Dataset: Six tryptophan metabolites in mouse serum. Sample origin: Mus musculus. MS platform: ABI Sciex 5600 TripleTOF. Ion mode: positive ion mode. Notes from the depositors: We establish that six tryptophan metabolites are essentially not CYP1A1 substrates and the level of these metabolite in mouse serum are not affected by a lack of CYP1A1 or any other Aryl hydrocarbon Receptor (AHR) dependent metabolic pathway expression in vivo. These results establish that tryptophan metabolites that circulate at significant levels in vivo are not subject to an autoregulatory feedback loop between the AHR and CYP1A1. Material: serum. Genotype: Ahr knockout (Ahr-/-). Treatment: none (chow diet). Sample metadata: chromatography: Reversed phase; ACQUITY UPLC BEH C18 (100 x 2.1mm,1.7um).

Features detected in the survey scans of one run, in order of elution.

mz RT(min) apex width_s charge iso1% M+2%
392.816 0.22 3.6e1 16 - - -
116.106 0.22 2.8e1 18 - - -
173.081 0.26 7.9e1 13 - - -
226.905 0.26 7.0e1 28 - - -
78.984 0.26 4.3e1 31 - - -
176.930 0.26 4.0e1 13 - - -
205.086 0.30 3.6e1 13 - - -
153.056 0.30 3.5e1 23 - - -
159.144 0.30 3.2e1 16 - - -
279.095 0.35 8.0e1 10 - - -
265.178 0.35 3.6e1 26 - - -
139.111 0.35 3.3e1 34 - - -
292.100 0.39 6.0e1 31 - - -
296.857 0.39 6.0e1 10 - - -
178.493 0.39 4.4e1 41 - - -
230.889 0.39 4.2e1 18 - - -
155.972 0.39 3.3e1 16 - - -
74.952 0.39 3.2e1 28 - - -
277.860 0.43 7.0e1 31 - - -
274.090 0.43 6.4e1 28 - - -
356.280 0.43 5.2e1 10 - - -
149.906 0.43 2.5e1 18 - - -
293.858 0.48 1.0e2 16 - - -
333.808 0.48 7.9e1 26 - - -
141.071 0.48 7.0e1 31 - - -
143.033 0.48 5.4e1 36 - - -
113.941 0.48 5.2e1 39 - - -
285.884 0.48 4.7e1 26 - - -
69.011 0.48 4.6e1 28 - - -
277.893 0.48 4.1e1 18 - - -
219.175 0.48 3.7e1 21 - - -
229.142 0.52 7.4e1 34 - - -
411.761 0.52 5.8e1 18 - - -
413.267 0.56 2.0e2 41 - - -
303.888 0.56 1.3e2 16 - - -
175.976 0.56 6.6e1 36 - - -
257.246 0.56 5.8e1 21 - - -
193.083 0.56 5.4e1 23 - - -
64.004 0.56 5.4e1 28 - - -
311.879 0.56 5.0e1 26 - - -
